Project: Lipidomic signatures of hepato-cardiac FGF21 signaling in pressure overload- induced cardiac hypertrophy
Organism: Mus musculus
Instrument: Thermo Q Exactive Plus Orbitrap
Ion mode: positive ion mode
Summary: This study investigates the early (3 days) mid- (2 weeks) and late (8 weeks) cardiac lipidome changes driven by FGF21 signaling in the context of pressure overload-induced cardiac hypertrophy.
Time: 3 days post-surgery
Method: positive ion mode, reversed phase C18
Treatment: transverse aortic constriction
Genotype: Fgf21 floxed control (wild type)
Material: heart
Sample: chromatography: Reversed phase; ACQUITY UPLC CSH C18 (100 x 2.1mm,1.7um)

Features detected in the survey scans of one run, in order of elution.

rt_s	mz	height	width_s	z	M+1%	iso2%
455	864.6222	7.5e4	13	-	-	-
456	1482.0492	5.8e5	7	1	100	46
456	777.5625	2.8e5	8	-	-	-
456	161.1070	1.4e5	17	-	-	-
456	799.5926	1.3e5	10	-	-	-
456	686.5121	1.1e5	7	-	-	-
456	226.1796	8.8e4	28	-	-	-
458	866.6369	3.6e5	10	1	59	-
458	842.6043	2.9e5	8	-	-	-
458	519.7135	2.2e5	18	3	82	-
458	738.5046	1.4e5	5	-	-	-
458	297.2417	9.1e4	52	-	-	-
458	502.3153	9.0e4	12	-	-	-
458	369.4276	8.4e4	17	-	-	-
458	230.2473	8.3e4	24	-	-	-
458	165.0907	7.7e4	9	-	-	-
460	167.1539	6.6e5	20	1	15	-
460	171.1488	5.9e5	70	-	-	-
460	575.5025	4.9e5	10	1	34	-
460	1432.0349	1.8e5	7	-	-	-
460	614.4836	1.2e5	10	-	-	-
460	337.2728	9.9e4	14	-	-	-
462	153.1383	1.2e5	37	-	-	-
462	165.1464	8.2e4	31	-	-	-
462	352.3049	8.0e4	31	-	-	-
462	392.2868	7.6e4	28	-	-	-
462	192.5196	7.4e4	13	-	-	-
462	184.1693	7.2e4	41	-	-	-
463	731.5153	4.2e5	6	-	-	-
463	824.6269	3.6e5	16	1	55	-
463	763.5459	2.6e5	10	-	-	-
463	762.5406	2.6e5	15	-	-	-
463	656.5243	1.7e5	6	-	-	-
463	362.3682	1.5e5	45	-	-	-
463	789.6004	1.2e5	19	-	-	-
463	155.1063	1.1e5	30	-	-	-
463	189.4895	9.3e4	7	-	-	-
463	194.4206	9.3e4	8	-	-	-
464	508.2815	1.6e6	13	1	34	-
464	224.1276	1.1e6	9	1	23	-
464	385.2728	8.7e5	9	1	26	-
464	364.2602	6.4e5	11	1	31	-
464	1494.0880	3.9e5	13	1	103	-
464	187.2557	3.5e5	9	-	-	-
464	770.5684	2.3e5	16	-	-	-
464	747.8534	1.8e5	8	-	-	-
464	189.3664	1.7e5	9	-	-	-
464	187.2532	1.5e5	8	-	-	-
464	769.6181	1.2e5	10	-	-	-
464	191.5584	1.2e5	9	-	-	-
464	189.3644	1.1e5	9	-	-	-
464	165.0695	1.0e5	15	-	-	-
464	1488.0365	9.7e4	11	-	-	-
464	355.2837	9.4e4	51	-	-	-
464	354.2786	9.4e4	8	-	-	-
464	191.5565	8.0e4	9	-	-	-
464	336.2008	7.1e4	18	-	-	-
465	526.2921	1.8e6	11	1	28	6
465	849.6461	1.4e6	13	-	-	-
465	482.4044	1.3e5	69	-	-	-
465	328.1957	9.6e4	28	-	-	-
465	329.0044	8.5e4	62	-	-	-
467	770.5083	1.3e6	16	1	49	15
467	641.5504	4.7e5	10	1	39	-
467	802.5726	2.6e5	14	-	-	-
467	717.5630	2.6e5	18	-	-	-
467	849.6276	2.3e5	13	-	-	-
467	334.3369	2.3e5	36	-	-	-
467	730.4984	1.9e5	10	-	-	-
467	901.5792	1.6e5	5	-	-	-
467	861.5981	1.4e5	12	-	-	-
467	729.5908	1.1e5	25	-	-	-
468	730.5160	3.4e5	13	1	54	-
468	918.6043	2.9e5	10	1	78	-
468	910.6291	2.1e5	14	-	-	-
468	192.5205	1.0e5	6	-	-	-
469	169.1696	6.1e5	37	-	-	-
469	843.5835	4.4e5	13	1	44	-
469	163.0750	2.4e5	62	-	-	-
469	419.3147	1.7e5	21	-	-	-
469	286.3098	1.1e5	38	-	-	-
469	230.2474	1.0e5	31	-	-	-
469	362.2164	8.4e4	29	-	-	-
469	168.1016	8.2e4	62	-	-	-
471	1490.0553	1.0e6	10	1	87	39
471	627.5340	4.9e5	13	1	52	-
471	826.5554	3.3e5	15	-	-	-
471	814.5712	2.5e5	6	-	-	-
471	338.3408	2.0e5	68	-	-	-
471	228.2317	1.5e5	48	-	-	-
471	846.5789	1.4e5	12	-	-	-
471	760.5264	1.4e5	9	-	-	-
471	458.4711	1.2e5	62	-	-	-
471	520.3822	1.2e5	6	-	-	-
471	771.5741	9.4e4	13	-	-	-
472	637.5187	4.4e5	9	1	45	-
472	865.6420	2.9e5	8	-	-	-
472	800.5187	2.4e5	11	-	-	-
472	860.5943	2.3e5	17	-	-	-
472	756.5535	1.9e5	13	1	49	-
472	290.2682	1.1e5	30	-	-	-
472	372.2221	1.1e5	32	-	-	-
472	858.5980	8.8e4	14	-	-	-
472	540.5343	8.0e4	11	-	-	-
472	172.1885	7.8e4	7	-	-	-
472	614.4836	7.6e4	28	-	-	-
472	339.2886	7.4e4	30	-	-	-
474	167.1540	6.3e5	32	-	-	-
474	601.5186	3.4e5	11	1	45	-
474	756.5299	2.9e5	6	-	-	-
474	239.1484	2.0e5	36	-	-	-
474	1485.0687	1.8e5	7	-	-	-
474	807.6351	1.6e5	10	-	-	-
474	228.1953	1.3e5	57	-	-	-
474	637.4919	1.0e5	8	-	-	-
474	341.3042	9.8e4	41	-	-	-
474	369.4276	9.7e4	29	-	-	-
474	170.1173	9.1e4	12	-	-	-
475	801.0793	3.1e5	19	2	76	-
475	390.2759	2.6e5	11	-	-	-
475	415.2107	2.1e5	52	-	-	-
475	829.6404	1.3e5	10	-	-	-
475	389.3962	1.2e5	54	-	-	-
475	302.3046	1.2e5	46	-	-	-
475	840.6215	1.0e5	22	-	-	-
475	659.5439	8.8e4	31	-	-	-
475	171.1377	8.6e4	25	-	-	-
475	885.6328	6.8e4	11	-	-	-
477	861.6468	1.4e6	11	1	54	20
477	633.5238	9.7e5	11	1	55	11
477	875.6626	6.7e5	12	1	64	20
477	630.5088	3.8e5	9	-	-	-
477	854.6361	3.0e5	14	1	49	-
477	534.3890	2.8e5	20	3	105	-
477	788.5587	1.5e5	14	1	67	-
477	330.3359	1.0e5	23	-	-	-
477	183.1013	9.9e4	55	-	-	-
477	193.7601	9.8e4	7	-	-	-
477	376.2323	8.3e4	25	-	-	-
477	401.2942	8.2e4	17	-	-	-
477	274.1642	7.2e4	28	-	-	-
479	835.5868	7.4e5	11	-	-	-
479	180.1380	1.4e5	30	-	-	-
479	875.6430	1.3e5	12	-	-	-
479	540.4465	8.6e4	17	-	-	-
479	476.3214	8.1e4	20	-	-	-
480	796.5247	1.6e6	15	1	56	13
480	814.5569	1.0e6	21	1	59	-
480	838.5589	7.2e5	17	1	47	14
480	740.6035	5.4e5	12	1	48	-
480	844.6187	2.5e5	14	1	46	-
480	736.5281	1.8e5	12	1	63	-
480	868.6542	1.7e5	16	1	59	-
480	812.4976	1.6e5	13	-	-	-
480	535.0579	1.5e5	18	-	-	-
480	300.2010	1.1e5	34	-	-	-
480	830.4628	8.1e4	7	-	-	-
480	416.2999	7.4e4	28	-	-	-
480	318.3148	7.1e4	30	-	-	-
480	356.2424	6.8e4	26	-	-	-
481	224.1277	1.5e6	33	-	-	-
481	194.1173	4.8e5	32	-	-	-
481	354.2841	2.7e5	77	-	-	-
481	399.2499	1.5e5	21	-	-	-
481	502.3155	1.4e5	30	-	-	-
481	167.1176	1.1e5	30	-	-	-
481	831.4622	1.0e5	7	-	-	-
481	388.2685	1.0e5	20	-	-	-
481	360.2373	9.1e4	26	-	-	-
481	300.1438	8.6e4	31	-	-	-
481	256.2629	8.2e4	26	-	-	-
481	425.4902	7.9e4	29	-	-	-
481	229.2270	7.5e4	27	-	-	-
481	416.2483	7.4e4	21	-	-	-
483	274.2733	2.7e5	57	1	19	-
483	195.1224	1.6e5	14	-	-	-
483	378.2479	7.1e4	21	-	-	-
484	1209.7834	1.7e5	8	1	69	-
484	880.6536	1.1e5	6	-	-	-
484	152.0703	1.1e5	57	-	-	-
484	617.5502	1.1e5	8	-	-	-
484	222.1121	1.0e5	29	-	-	-
484	866.6362	9.3e4	10	-	-	-
484	446.3106	7.3e4	13	-	-	-
484	376.2686	7.2e4	25	-	-	-
484	402.2843	7.0e4	29	-	-	-
485	178.1587	1.4e5	63	-	-	-
485	625.5190	1.1e5	21	-	-	-
485	346.2217	1.0e5	29	-	-	-
485	208.1329	8.2e4	23	-	-	-
486	780.5745	2.7e5	13	1	52	-
486	864.6214	1.1e5	13	-	-	-
486	513.8419	8.5e4	31	-	-	-
486	418.2792	8.0e4	26	-	-	-
486	364.2321	7.9e4	20	-	-	-
487	706.5406	6.7e5	7	1	48	11
487	591.5342	5.6e5	12	1	43	13
487	826.6434	2.2e5	13	1	64	-
487	283.1744	1.4e5	66	-	-	-
487	305.3024	1.2e5	56	-	-	-
